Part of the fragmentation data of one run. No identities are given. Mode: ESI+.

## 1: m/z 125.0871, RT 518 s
over 70%	83.0634, 125.0856
30 to 70%	84.0610
10 to 30%	109.0756, 123.0964

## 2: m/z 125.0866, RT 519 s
over 70%	83.0626, 125.0861
10 to 30%	80.0551, 84.0596, 85.0582, 100.9480, 107.0606, 109.0645

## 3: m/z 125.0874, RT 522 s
over 70%	83.0627
30 to 70%	125.0876
10 to 30%	80.0504, 107.0651
up to 10%	84.0589, 103.9462, 108.0565

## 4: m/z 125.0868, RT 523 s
over 70%	83.0624
30 to 70%	107.0644
up to 10%	81.0551, 108.0632

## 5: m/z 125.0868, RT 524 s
over 70%	83.0616, 107.0621
30 to 70%	79.0590
10 to 30%	84.0576, 106.0687, 123.0973

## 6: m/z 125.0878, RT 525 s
over 70%	107.0631
30 to 70%	83.0624, 84.0670, 125.0853
10 to 30%	95.0611

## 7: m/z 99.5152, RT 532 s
over 70%	97.0123
30 to 70%	98.0082
10 to 30%	74.9379, 88.0070, 89.0072, 92.9501, 94.9504
up to 10%	93.9454

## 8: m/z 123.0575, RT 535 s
over 70%	123.0568
30 to 70%	80.0509
up to 10%	96.0419, 106.0331, 116.9721, 119.9577

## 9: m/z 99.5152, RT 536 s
over 70%	97.0130
30 to 70%	88.0063
10 to 30%	92.9516, 98.0094
up to 10%	74.9399, 79.9991, 83.0864, 97.0594, 97.1038

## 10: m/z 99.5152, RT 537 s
over 70%	97.0143
30 to 70%	88.0064
10 to 30%	92.9498
up to 10%	74.9395, 79.0012, 80.9755, 86.0036, 90.0087, 93.0117, 98.0053

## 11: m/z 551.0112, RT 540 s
over 70%	115.9660, 133.9772
30 to 70%	84.0466, 84.0831, 86.0994, 95.0143, 111.0772, 120.0839, 158.0547, 319.9332
10 to 30%	106.9400, 110.0732, 112.0924, 117.9518, 127.0559, 184.9579, 195.0905, 246.9241, 378.8315, 433.9431, 536.9985, 545.9459

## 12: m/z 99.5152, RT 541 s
over 70%	97.0124
30 to 70%	88.0086
10 to 30%	76.9341, 84.9477, 92.9508, 93.0101, 96.0116, 98.0077
up to 10%	74.9393, 89.0111

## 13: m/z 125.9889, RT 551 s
over 70%	84.9627
10 to 30%	102.9738, 120.9844
up to 10%	74.9811, 105.0055, 116.9744, 117.9362

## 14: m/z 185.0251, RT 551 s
over 70%	116.9738
30 to 70%	84.9628, 117.9788
10 to 30%	76.9324, 96.9508, 98.9763, 101.9526, 103.9910, 107.0389, 107.0633, 109.0776, 118.9676, 119.9627, 120.9755, 125.9904, 131.0224, 137.9724, 140.9271, 143.9991, 147.0018, 156.0177, 162.9607

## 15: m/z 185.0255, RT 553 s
over 70%	84.9626
10 to 30%	85.9471, 98.9770, 101.0724, 101.9506, 102.9438, 113.9622, 114.9678, 116.9746, 117.9835, 120.9440, 138.9598, 138.9969, 139.9907, 154.9754, 155.9834
up to 10%	76.9585, 97.9733, 118.9672, 124.0863, 139.0095, 160.9876

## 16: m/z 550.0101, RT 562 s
over 70%	115.9641, 133.9754
30 to 70%	95.0120, 151.9851, 247.9355
10 to 30%	74.9377, 90.0202, 90.9496, 92.9496, 98.9829, 153.0011, 185.9510, 201.9669, 245.9403, 246.9247, 250.9130, 342.9254, 375.9012, 451.4926, 463.9583, 526.9958, 531.5153

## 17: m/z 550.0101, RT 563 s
over 70%	90.9503, 115.9625
30 to 70%	133.9723, 151.9815, 245.9402, 247.9347, 526.9911
10 to 30%	108.9605, 117.9603, 128.9902, 182.9717, 185.9514, 192.0171, 248.9175, 250.9189, 251.9743, 320.9171, 321.9322, 424.3297, 433.9477, 527.4916, 537.9904

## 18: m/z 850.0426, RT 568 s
over 70%	807.9969
30 to 70%	808.9997
10 to 30%	245.9372, 299.9220, 675.9840
up to 10%	151.0087, 171.0775, 175.9902, 217.0903, 248.9248, 319.9280, 337.9487, 359.9433, 363.0390, 376.8324, 417.3225, 471.9625, 543.9687, 583.9796, 671.9464, 710.1838, 850.0490

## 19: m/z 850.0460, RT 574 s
over 70%	807.9994
10 to 30%	245.9379, 319.9341, 675.9800, 809.0048
up to 10%	95.0119, 174.9412, 181.0588, 212.9171, 248.9190, 264.9300, 299.9266, 339.9424, 371.9615, 414.9314, 465.3976, 543.9604, 571.7238, 655.9727, 676.9716, 693.9822, 809.9985

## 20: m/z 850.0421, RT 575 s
over 70%	808.0024
10 to 30%	175.9921, 245.9409, 317.9399, 809.0046
up to 10%	182.9831, 212.9155, 246.9136, 247.9379, 255.9803, 319.9426, 320.9261, 339.9416, 348.9944, 431.9562, 437.4654, 451.9640, 543.9597, 563.9682, 655.9595, 675.9838, 850.0477

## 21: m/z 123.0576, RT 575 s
over 70%	80.0529, 123.0581
10 to 30%	78.0356
up to 10%	95.0655, 99.0092, 109.9478

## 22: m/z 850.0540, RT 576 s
over 70%	807.9980
10 to 30%	175.9933, 245.9350, 675.9760, 677.0149, 808.9976, 850.0428
up to 10%	162.9661, 183.0043, 232.9452, 236.9730, 246.9215, 254.9695, 266.9324, 299.9299, 337.9368, 339.9410, 363.0989, 471.9580, 522.4244, 655.9767, 819.6851

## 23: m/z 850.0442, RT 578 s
over 70%	808.0030
10 to 30%	245.9404, 675.9732, 809.0034
up to 10%	95.0118, 125.9973, 151.0110, 175.9856, 203.2224, 243.9430, 246.9220, 247.9291, 248.9130, 263.9478, 431.9453, 563.9697, 622.8365, 635.9601, 655.9470

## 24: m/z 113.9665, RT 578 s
over 70%	90.9496
10 to 30%	100.9435, 108.9592
up to 10%	89.9527, 91.9501

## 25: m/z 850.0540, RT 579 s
over 70%	808.0013
10 to 30%	243.9428, 245.9380, 319.9381, 563.9697, 675.9780, 809.0035, 850.0528
up to 10%	126.0157, 141.0020, 153.0071, 182.9690, 236.9612, 254.9704, 289.9472, 304.9404, 317.9385, 339.9449, 471.9620, 544.7013, 635.9750, 695.9857

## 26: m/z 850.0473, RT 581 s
over 70%	808.0007
10 to 30%	675.9749, 809.0032
up to 10%	95.0123, 139.9921, 173.9967, 175.9912, 183.9579, 234.9712, 245.9372, 258.9643, 266.9214, 289.9439, 319.9333, 358.9542, 359.9504, 431.9404, 451.9648, 523.9595, 543.9623, 563.9638, 583.9792

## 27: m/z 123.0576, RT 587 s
over 70%	123.0583
30 to 70%	80.0527
10 to 30%	96.0499
up to 10%	78.0399, 80.9843, 81.0523, 91.9557

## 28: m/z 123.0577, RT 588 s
over 70%	80.0522, 123.0573
10 to 30%	96.0434
up to 10%	76.9312, 78.0372, 79.0473, 93.0582, 107.0765

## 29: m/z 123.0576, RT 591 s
over 70%	80.0527, 123.0574
10 to 30%	96.0445
up to 10%	78.0368, 78.9890, 81.0479, 97.0080

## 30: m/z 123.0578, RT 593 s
over 70%	80.0530, 123.0577
10 to 30%	78.0349
up to 10%	96.0462, 98.9799, 106.0285

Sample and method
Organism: Mus musculus
Instrument: maXis
Material: heart tissue
Health: uninfected control
Title: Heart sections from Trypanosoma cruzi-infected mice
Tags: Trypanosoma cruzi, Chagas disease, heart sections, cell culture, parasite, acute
